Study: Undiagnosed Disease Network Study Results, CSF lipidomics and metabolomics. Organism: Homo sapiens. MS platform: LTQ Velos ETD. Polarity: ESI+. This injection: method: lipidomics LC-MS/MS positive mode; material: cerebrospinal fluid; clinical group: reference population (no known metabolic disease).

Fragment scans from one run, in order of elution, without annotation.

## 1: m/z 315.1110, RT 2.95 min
big peaks: 283.1082, 283.0112, 255.1135, 241.0982 | mid-size peaks: 297.1866, 255.1572, 233.1135, 219.0397, 187.1129, 121.0649 | small peaks: 287.1714, 274.9108, 272.7329, 165.0903, 153.1271, 146.0937, 128.1089, 119.9248

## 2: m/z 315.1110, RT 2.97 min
big peaks: 297.1730, 283.1164, 255.1480 | mid-size peaks: 279.2031, 273.2582, 269.1911, 233.0501, 165.0087 | small peaks: 298.2253, 296.2740, 271.1682, 268.2881, 257.1455, 227.2780, 217.1808, 209.1299, 187.2415, 133.0402

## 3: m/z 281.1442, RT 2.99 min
big peaks: 249.0968, 248.1027 | mid-size peaks: 221.1130, 206.1021, 205.1339 | small peaks: 263.1165, 220.1383, 204.1879, 148.0485

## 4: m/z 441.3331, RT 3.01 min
big peaks: 341.2702, 184.1754 | mid-size peaks: 423.2455, 140.0982, 102.1013 | small peaks: 409.2904, 405.2231, 383.2351, 381.2385, 380.1999, 367.1852, 361.2968, 353.2571, 312.7502, 311.1151, 302.2450, 301.2422, 258.1827

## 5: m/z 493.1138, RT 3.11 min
big peaks: 475.4431, 433.2412 | mid-size peaks: 476.1982, 458.2603, 457.2570, 449.1812, 447.3979, 437.1970, 435.3190, 434.2893, 431.2391, 419.2636, 408.1151, 405.3239, 391.1843 | small peaks: 456.4392, 417.3640, 415.3708

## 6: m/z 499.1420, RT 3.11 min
big peaks: 443.0795 | mid-size peaks: 387.0168, 245.0944, 213.0085 | small peaks: 499.1418, 387.1506, 331.0866, 198.9927, 189.0316

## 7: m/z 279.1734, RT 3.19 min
big peaks: 146.0384 | mid-size peaks: 261.1473, 205.0156, 174.1497 | small peaks: 251.1968, 243.2138, 233.2578, 219.1830, 149.0547

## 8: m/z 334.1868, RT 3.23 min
big peaks: 317.2411, 316.2570, 245.1573 | mid-size peaks: 302.1623, 299.1784, 171.1233, 169.1157, 167.0468, 149.0806, 130.1604, 113.0919, 109.0460, 101.0176, 99.0992, 97.1017 | small peaks: 292.1897, 257.0578, 204.1250

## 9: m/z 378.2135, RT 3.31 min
big peaks: 360.2308, 360.1747, 360.1133, 123.0811, 121.1013, 99.0440, 97.0648 | mid-size peaks: 360.0667, 248.0400, 239.7659, 239.7510, 213.1697, 207.0106, 120.0184, 98.0669

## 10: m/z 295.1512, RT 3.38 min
big peaks: 162.0020 | mid-size peaks: 277.1586 | small peaks: 263.1641, 259.2617, 249.1315, 237.1830, 235.1191, 123.0536

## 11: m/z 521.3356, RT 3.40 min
big peaks: 485.3629 | mid-size peaks: 503.2095, 463.2799 | small peaks: 515.5883, 504.3698, 489.2894, 486.1641, 477.0767, 465.3264, 462.1600, 461.1374, 459.0849, 447.3505, 371.1670

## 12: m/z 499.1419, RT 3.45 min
big peaks: 443.0797 | mid-size peaks: 387.0169, 245.0944, 198.9927, 189.0316 | small peaks: 499.1421, 361.2356

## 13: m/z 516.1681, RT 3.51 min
big peaks: 499.1659 | small peaks: 510.7821, 507.3626, 498.5303, 497.7299, 481.2625, 471.3104, 457.1456, 456.2641, 431.2228

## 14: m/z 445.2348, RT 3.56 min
big peaks: 428.3073 | mid-size peaks: 429.1250, 427.2625, 271.1753 | small peaks: 436.6855, 413.2334, 409.3481, 399.2577, 389.1733, 387.0936, 384.9849, 368.1559, 357.1929, 355.3039, 315.2531, 313.2072, 253.1866, 185.1120

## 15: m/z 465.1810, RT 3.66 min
big peaks: 433.1424, 409.1251, 387.1942 | small peaks: 447.2245, 433.7651, 408.3517, 377.0722, 331.1552

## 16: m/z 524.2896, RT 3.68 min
big peaks: 444.3513 | mid-size peaks: 515.8507, 506.9422 | small peaks: 518.3157, 516.5917, 489.3993, 466.2551, 465.1804, 464.0733, 452.7982, 445.1779

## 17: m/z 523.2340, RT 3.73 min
big peaks: 465.1320 | mid-size peaks: 506.1552, 505.2680, 463.1422 | small peaks: 514.3997, 504.6088, 491.2067, 487.1803, 478.9865, 477.2695, 449.3161, 435.2783, 433.2964, 421.2582, 409.1036, 403.2033, 393.2589, 365.2398

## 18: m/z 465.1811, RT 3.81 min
big peaks: 433.1442, 387.1954 | mid-size peaks: 409.1496 | small peaks: 433.8015, 408.2314, 377.1031, 331.1446

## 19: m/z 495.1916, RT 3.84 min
big peaks: 439.1151 | mid-size peaks: 495.1967 | small peaks: 439.8667, 369.1824

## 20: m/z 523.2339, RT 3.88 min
big peaks: 523.2354, 465.1367 | mid-size peaks: 506.3023, 505.2226, 463.2065 | small peaks: 514.8279, 504.4056, 491.3352, 487.1140, 467.1707, 465.7867, 461.2227, 460.0731, 451.3173, 435.2662, 421.1858, 409.2074, 377.3228

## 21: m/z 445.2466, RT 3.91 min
big peaks: 428.2640, 427.2618 | mid-size peaks: 429.1764, 271.1945 | small peaks: 426.1168, 410.2208, 409.1632, 400.6983, 399.2314, 389.0550, 387.1800, 385.2698, 384.6513, 363.2211, 339.2251, 325.2122, 315.1361, 223.2773

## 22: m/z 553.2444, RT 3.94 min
big peaks: 495.1902 | mid-size peaks: 439.1302, 369.1838 | small peaks: 524.7671, 458.7095, 433.2062, 363.6875, 344.3157, 342.8547, 342.7102, 123.0817

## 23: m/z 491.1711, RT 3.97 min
big peaks: 449.1159 | mid-size peaks: 435.0880, 393.0732 | small peaks: 474.1998, 473.3421, 449.8008

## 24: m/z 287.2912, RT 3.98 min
big peaks: 147.1038 | small peaks: 269.2105, 245.2699, 241.1827, 227.1744, 128.1071, 104.1093

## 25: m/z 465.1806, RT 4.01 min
big peaks: 433.1721, 387.1812 | mid-size peaks: 409.1412 | small peaks: 408.1959, 377.0971, 331.1630

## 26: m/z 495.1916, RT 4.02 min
big peaks: 439.1115 | small peaks: 439.8206, 369.1317

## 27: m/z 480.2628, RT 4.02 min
big peaks: 463.1653, 407.1022 | mid-size peaks: 424.1295, 369.1822, 180.0417 | small peaks: 353.6541, 351.0407, 202.9973, 195.0422, 189.0510, 179.0476, 174.1182, 164.9519, 133.0874

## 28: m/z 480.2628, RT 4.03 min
big peaks: 463.0975 | mid-size peaks: 471.9428 | small peaks: 464.0881, 425.1175, 424.2125, 400.2762

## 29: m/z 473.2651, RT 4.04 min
big peaks: 467.4429 | mid-size peaks: 425.4223 | small peaks: 461.7529, 456.2542, 455.1910, 437.2603, 427.3239, 417.2033, 415.2352, 413.1488, 409.1076, 361.3597, 360.2254, 359.2970

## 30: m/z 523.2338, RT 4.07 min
big peaks: 465.1559 | mid-size peaks: 506.1859 | small peaks: 517.1750, 505.3674, 504.6041, 487.1971, 484.3929, 480.1372, 466.2092, 463.3532, 462.7330, 460.0746, 446.7517, 423.3141, 409.1463, 403.2247, 279.2648, 265.3156

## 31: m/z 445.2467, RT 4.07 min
big peaks: 428.2743 | mid-size peaks: 427.2978 | small peaks: 439.3379, 436.8167, 436.2133, 429.1298, 389.1354, 387.1534, 385.0490, 237.1384, 99.0503

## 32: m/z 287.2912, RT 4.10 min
big peaks: 147.1172 | small peaks: 269.1465, 148.1392, 128.0620, 104.0515

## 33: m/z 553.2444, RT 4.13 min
big peaks: 495.2008 | small peaks: 544.7828, 535.4127, 495.9688, 493.3140, 466.2607, 465.3437

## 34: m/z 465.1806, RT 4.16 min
big peaks: 433.1164, 387.1745 | mid-size peaks: 409.1260 | small peaks: 433.7995, 408.2979, 377.0620, 331.1176

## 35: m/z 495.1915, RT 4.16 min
big peaks: 439.1069 | small peaks: 439.8607, 369.1809

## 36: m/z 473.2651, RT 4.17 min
big peaks: 467.4153 | mid-size peaks: 425.3450 | small peaks: 468.0727, 464.8542, 462.3330, 456.3509, 455.2938, 454.4218, 428.8017, 426.0744, 417.1647, 415.1536, 413.0308, 409.2085, 399.1068, 385.2161, 372.2394, 255.1549

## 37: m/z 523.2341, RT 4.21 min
big peaks: 465.1202 | small peaks: 517.3614, 506.3086, 505.3663, 481.2383, 467.0060, 465.8592, 463.1784, 453.5061, 435.4409, 410.2259, 378.9850, 377.3506, 375.1577, 279.1336

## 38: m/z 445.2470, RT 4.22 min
big peaks: 445.2452, 428.4066, 427.3500 | mid-size peaks: 429.1452, 409.2682, 387.1283, 385.0919 | small peaks: 426.4581, 417.3380, 410.4031, 399.1371, 395.4760, 371.2204, 369.3312, 297.1345, 277.2892, 255.1972, 211.2596

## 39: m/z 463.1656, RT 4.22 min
big peaks: 407.1030 | mid-size peaks: 463.1659, 351.0401 | small peaks: 275.0087

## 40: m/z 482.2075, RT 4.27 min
big peaks: 465.1981 | small peaks: 473.0771, 464.3149, 440.1116, 434.4221, 426.1436, 425.1772

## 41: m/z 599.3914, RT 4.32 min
big peaks: 467.3285, 385.2724, 298.1757, 216.1075 | mid-size peaks: 499.2739, 416.2094, 302.1721, 184.1465 | small peaks: 581.3002, 538.3737, 424.3062, 242.1453, 202.0832, 166.1294, 159.0308

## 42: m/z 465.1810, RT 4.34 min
big peaks: 433.1367, 387.1923 | mid-size peaks: 409.1169 | small peaks: 433.7645, 408.2200, 377.0918, 331.1416

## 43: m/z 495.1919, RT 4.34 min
big peaks: 439.0967 | small peaks: 369.1927

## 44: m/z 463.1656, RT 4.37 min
big peaks: 407.1031 | mid-size peaks: 463.1662, 351.0402 | small peaks: 275.0088

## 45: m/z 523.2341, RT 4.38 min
big peaks: 465.1469 | small peaks: 505.4268, 463.2603, 351.3663

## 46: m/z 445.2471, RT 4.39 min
big peaks: 429.1919, 428.2439, 427.3399 | mid-size peaks: 438.8576, 387.3500, 371.2525, 311.0524, 255.1566 | small peaks: 401.3434, 389.2477, 386.2854, 364.4096, 327.1463, 289.3222, 271.1889, 211.0576, 201.1186, 177.2284

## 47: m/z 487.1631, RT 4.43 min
big peaks: 487.1934 | small peaks: 486.3812

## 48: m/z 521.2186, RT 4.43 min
big peaks: 512.2844 | mid-size peaks: 512.9825, 503.1831 | small peaks: 515.4769, 509.8058, 504.3334, 489.2258, 485.2458, 465.2085, 463.3330, 461.2404, 447.4224, 444.3094, 409.2410, 407.4650, 401.1341, 392.4270, 284.8432

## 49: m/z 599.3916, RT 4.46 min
big peaks: 599.3847, 499.3032, 298.1925, 216.0853, 184.1578 | mid-size peaks: 467.3457, 385.2699, 302.1974 | small peaks: 581.3734, 500.2294, 459.2707, 416.2238, 242.1661, 202.0779, 166.1443, 159.0343

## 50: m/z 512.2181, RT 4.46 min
big peaks: 495.1944 | mid-size peaks: 467.2675 | small peaks: 496.0855, 476.2994, 469.5107, 466.3707, 453.4526, 327.0281

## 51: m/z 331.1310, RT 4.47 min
big peaks: 331.1284, 275.0627 | mid-size peaks: 231.0442, 175.0043 | small peaks: 313.1537, 303.2752, 271.1484, 227.0460, 180.9979, 101.0430, 83.0632

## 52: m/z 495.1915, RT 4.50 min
big peaks: 439.1143 | small peaks: 439.8636, 369.1610

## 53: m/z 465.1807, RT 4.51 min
big peaks: 433.1483, 387.1742 | mid-size peaks: 409.1107 | small peaks: 408.1989, 377.0768, 331.1196

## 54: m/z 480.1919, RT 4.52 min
big peaks: 463.1361 | mid-size peaks: 471.7747 | small peaks: 472.4174, 425.1059, 424.1176, 423.1628, 408.7353

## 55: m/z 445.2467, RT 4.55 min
big peaks: 445.2491, 427.2754 | mid-size peaks: 429.1821, 385.2014, 212.9850 | small peaks: 426.5128, 425.3094, 403.2886, 386.4667, 333.3105, 314.2266, 263.0928, 261.0224, 253.1348, 241.2534, 233.1475, 223.1308, 135.0905

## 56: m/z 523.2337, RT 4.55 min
big peaks: 465.1537 | mid-size peaks: 517.2149, 505.1218, 463.3360 | small peaks: 506.2485, 493.1843, 487.5438, 485.1617, 475.0954, 470.2766, 467.1976, 465.7726, 464.3488, 449.2509, 425.1218, 317.0517, 307.2200, 123.1506

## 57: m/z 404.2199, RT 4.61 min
big peaks: 387.1901 | mid-size peaks: 386.3098, 369.2002, 349.1330, 341.1982 | small peaks: 385.2800, 372.2028, 368.3454, 362.2344, 359.1859, 351.2217, 349.7477, 330.2268, 329.1280, 327.2762, 302.1878, 169.1271, 148.0266

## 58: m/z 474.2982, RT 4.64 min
big peaks: 457.2591, 387.2002 | mid-size peaks: 468.2648, 456.4067, 439.3332 | small peaks: 455.7535, 444.0957, 438.3382, 430.4429, 429.3759, 419.1909, 418.2690, 417.2583, 415.1360, 414.2089, 411.4917, 397.2693, 207.2041

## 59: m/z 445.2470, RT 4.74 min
big peaks: 429.1856, 333.1619 | mid-size peaks: 428.4260, 427.1662, 423.7509, 401.2143, 392.7848, 389.2569, 387.2078, 385.4208, 382.1906, 355.3329, 327.0619, 304.7827, 282.8185, 281.7008, 238.8599, 211.1945

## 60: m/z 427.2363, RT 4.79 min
big peaks: 409.3499, 315.3096 | mid-size peaks: 410.3190, 367.2277, 269.1966, 185.1477 | small peaks: 418.4936, 391.0293, 383.0356, 381.1995, 369.2022, 366.3407, 353.3983, 342.1828, 339.1996, 297.1366, 295.2434, 267.0752
